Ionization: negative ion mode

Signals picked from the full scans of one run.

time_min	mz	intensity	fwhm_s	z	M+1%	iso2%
8.32	161.853	1.5e1	5	-	-	-
8.32	174.879	7.9e0	3	-	-	-
8.33	141.864	1.6e1	3	-	-	-
8.33	162.981	1.3e1	6	-	-	-
8.34	160.842	3.5e1	7	-	-	-
8.34	272.798	7.1e0	5	-	-	-
8.36	197.806	2.6e1	7	-	-	-
8.36	183.011	1.8e1	12	-	-	-
8.36	146.935	1.6e1	3	-	-	-
8.36	511.261	1.5e1	7	-	-	-
8.36	172.832	1.4e1	3	-	-	-
8.36	145.931	1.3e1	12	-	-	-
8.36	163.849	1.3e1	6	-	-	-
8.36	179.844	1.2e1	3	-	-	-
8.36	137.010	3.9e1	8	-	-	-
8.36	102.950	2.4e1	11	-	-	-
8.36	134.989	1.0e1	4	-	-	-
8.36	118.991	9.7e0	4	-	-	-
8.39	195.811	2.4e1	16	-	-	-
8.39	164.841	1.4e1	3	-	-	-
8.40	127.870	3.3e1	35	-	-	-
8.40	134.895	1.7e1	4	-	-	-
8.41	141.867	1.4e1	8	-	-	-
8.41	162.984	1.3e1	7	-	-	-
8.42	199.808	2.0e1	7	-	-	-
8.42	159.873	9.0e0	4	-	-	-
8.42	262.867	6.1e0	5	-	-	-
8.43	137.007	3.8e1	3	-	-	-
8.43	118.931	7.1e0	5	-	-	-
8.44	155.871	8.6e0	3	-	-	-
8.45	205.840	1.5e1	10	-	-	-
8.45	189.870	5.1e0	3	-	-	-
8.46	160.845	3.1e1	7	-	-	-
8.47	114.933	8.1e0	8	-	-	-
8.47	197.806	4.1e1	19	-	-	-
8.47	157.863	1.0e1	3	-	-	-
8.47	153.869	9.1e0	4	-	-	-
8.48	164.837	1.6e1	4	-	-	-
8.48	217.856	1.2e1	5	-	-	-
8.49	199.802	1.9e1	7	-	-	-
8.49	207.833	1.6e1	7	-	-	-
8.50	270.858	5.1e0	5	-	-	-
8.50	123.879	4.1e0	4	-	-	-
8.51	103.920	1.7e1	10	-	-	-
8.52	146.941	1.3e1	5	-	-	-
8.52	161.861	1.2e1	6	-	-	-
8.52	177.846	1.0e1	4	-	-	-
8.52	186.834	6.5e0	4	-	-	-
8.53	117.927	2.5e1	10	-	-	-
8.53	171.874	5.1e0	4	-	-	-
8.54	129.870	7.1e0	7	-	-	-
8.56	177.849	9.0e0	4	-	-	-
8.58	159.868	1.4e1	5	-	-	-
8.58	151.871	8.1e0	5	-	-	-
8.58	511.246	7.1e0	2	-	-	-
8.58	147.889	5.1e0	5	-	-	-
8.58	206.972	1.3e1	6	-	-	-
8.59	172.833	1.3e1	5	-	-	-
8.59	144.921	1.2e1	3	-	-	-
8.59	145.935	8.1e0	3	-	-	-
8.60	114.932	1.1e1	5	-	-	-
8.60	262.861	6.9e0	3	-	-	-
8.61	102.948	2.5e1	18	-	-	-
8.61	100.935	1.9e1	5	-	-	-
8.61	153.877	8.1e0	8	-	-	-
8.62	145.935	8.1e0	3	-	-	-
8.63	178.981	1.2e1	9	-	-	-
8.63	1023.786	2.0e0	6	-	-	-
8.63	137.008	4.1e1	13	-	-	-
8.63	183.014	1.5e1	14	-	-	-
8.63	134.987	1.2e1	6	-	-	-
8.63	173.876	1.1e1	7	-	-	-
8.63	143.867	1.0e1	5	-	-	-
8.63	190.927	4.1e0	6	-	-	-
8.63	187.987	3.0e0	4	-	-	-
8.64	174.871	1.2e1	6	-	-	-
8.64	168.835	1.1e1	4	-	-	-
8.64	178.977	8.1e0	4	-	-	-
8.64	118.924	7.5e0	5	-	-	-
8.64	135.898	7.1e0	8	-	-	-
8.65	146.939	1.2e1	4	-	-	-
8.65	112.985	8.5e0	5	-	-	-
8.65	151.879	8.1e0	6	-	-	-
8.65	352.845	4.1e0	4	-	-	-
8.66	114.939	1.2e1	5	-	-	-
8.67	134.898	1.8e1	14	-	-	-
8.67	153.870	6.7e0	5	-	-	-
8.68	173.872	1.3e1	7	-	-	-
8.68	143.863	1.2e1	5	-	-	-
8.69	162.980	1.2e1	5	-	-	-
8.69	125.929	7.7e0	4	-	-	-
8.69	125.874	5.0e1	41	-	-	-
8.69	576.103	1.0e1	5	-	-	-
8.70	170.836	2.0e1	10	-	-	-
8.71	162.840	3.7e1	28	-	-	-
8.71	195.812	2.2e1	4	-	-	-
8.71	122.893	9.1e0	4	-	-	-
8.71	162.990	7.2e0	5	-	-	-
8.71	155.877	6.1e0	7	-	-	-
8.71	190.832	3.0e0	3	-	-	-
